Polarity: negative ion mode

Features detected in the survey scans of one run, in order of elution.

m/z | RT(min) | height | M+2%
789.578 | 17.04 | 4.6e1 | -
832.627 | 17.04 | 4.1e1 | -
1102.846 | 17.04 | 3.4e1 | -
1019.762 | 17.04 | 3.0e1 | -
1088.833 | 17.04 | 2.9e1 | -
1196.871 | 17.05 | 6.5e1 | -
1117.868 | 17.05 | 6.2e1 | -
829.619 | 17.05 | 5.9e1 | -
1077.823 | 17.05 | 5.3e1 | -
1239.898 | 17.05 | 4.8e1 | -
713.505 | 17.05 | 4.4e1 | -
807.618 | 17.05 | 4.2e1 | -
1053.778 | 17.05 | 3.6e1 | -
136.896 | 17.05 | 3.4e1 | -
945.685 | 17.05 | 2.9e1 | -
1062.811 | 17.05 | 2.6e1 | -
1072.809 | 17.05 | 2.4e1 | -
1174.896 | 17.05 | 2.1e1 | -
125.936 | 17.05 | 1.8e1 | -
1063.795 | 17.06 | 6.2e1 | -
1132.858 | 17.06 | 5.7e1 | -
1139.839 | 17.06 | 4.8e1 | -
671.521 | 17.06 | 4.8e1 | -
909.749 | 17.06 | 4.4e1 | -
931.693 | 17.06 | 4.1e1 | -
1025.798 | 17.06 | 3.6e1 | -
803.577 | 17.06 | 3.4e1 | -
1085.818 | 17.06 | 3.3e1 | -
1055.782 | 17.06 | 3.0e1 | -
911.730 | 17.06 | 2.9e1 | -
123.908 | 17.06 | 2.3e1 | -
713.175 | 17.06 | 1.9e1 | -
831.606 | 17.06 | 6.3e1 | -
101.936 | 17.06 | 6.2e1 | -
199.857 | 17.06 | 5.6e1 | -
909.732 | 17.06 | 5.4e1 | -
1143.846 | 17.06 | 4.7e1 | -
1253.912 | 17.06 | 4.6e1 | -
1145.865 | 17.06 | 4.4e1 | -
1124.843 | 17.06 | 3.7e1 | -
1142.829 | 17.06 | 3.7e1 | -
555.315 | 17.06 | 3.5e1 | -
1138.858 | 17.06 | 3.5e1 | -
1297.949 | 17.06 | 3.0e1 | -
1210.869 | 17.06 | 2.5e1 | -
1028.807 | 17.06 | 2.3e1 | -
891.693 | 17.06 | 1.9e1 | -
439.354 | 17.06 | 1.8e1 | -
910.756 | 17.07 | 4.2e1 | -
1175.893 | 17.07 | 3.8e1 | -
925.238 | 17.07 | 3.5e1 | -
1219.815 | 17.07 | 2.8e1 | -
1115.852 | 17.08 | 4.2e1 | -
1165.880 | 17.08 | 3.4e1 | -
1338.015 | 17.08 | 2.8e1 | -
996.798 | 17.08 | 2.7e1 | -
959.639 | 17.08 | 2.2e1 | -
1166.849 | 17.08 | 2.2e1 | -
1256.934 | 17.08 | 1.6e1 | -
1212.911 | 17.09 | 3.8e1 | -
1233.806 | 17.09 | 3.1e1 | -
1102.831 | 17.09 | 3.0e1 | -
1011.781 | 17.10 | 4.5e1 | -
875.709 | 17.10 | 3.4e1 | -
1154.852 | 17.10 | 2.6e1 | -
1162.893 | 17.11 | 5.0e1 | -
485.291 | 17.11 | 4.8e1 | -
1223.882 | 17.11 | 3.3e1 | -
1146.856 | 17.11 | 3.2e1 | -
1296.963 | 17.11 | 2.8e1 | -
984.776 | 17.11 | 2.4e1 | -
125.933 | 17.11 | 2.2e1 | -
222.846 | 17.11 | 2.1e1 | -
1170.836 | 17.11 | 2.1e1 | -
791.592 | 17.11 | 2.0e1 | -
953.775 | 17.12 | 6.5e1 | -
1131.850 | 17.12 | 6.2e1 | -
1155.858 | 17.12 | 5.9e1 | -
889.688 | 17.12 | 5.4e1 | -
997.790 | 17.12 | 5.4e1 | -
1226.933 | 17.12 | 4.0e1 | -
1079.785 | 17.12 | 3.7e1 | -
468.348 | 17.12 | 3.7e1 | -
1353.000 | 17.12 | 3.4e1 | -
1067.793 | 17.12 | 3.4e1 | -
1109.818 | 17.12 | 3.3e1 | -
1140.823 | 17.12 | 3.2e1 | -
1019.786 | 17.12 | 3.0e1 | -
765.589 | 17.12 | 3.0e1 | -
909.734 | 17.12 | 5.4e1 | -
1159.853 | 17.12 | 4.2e1 | -
885.685 | 17.12 | 2.7e1 | -
1117.849 | 17.13 | 6.1e1 | -
1156.839 | 17.13 | 4.8e1 | -
1069.807 | 17.13 | 4.7e1 | -
1007.801 | 17.13 | 3.1e1 | -
1066.776 | 17.13 | 3.1e1 | -
1116.831 | 17.13 | 2.9e1 | -
957.721 | 17.13 | 2.9e1 | -
829.617 | 17.13 | 2.8e1 | -
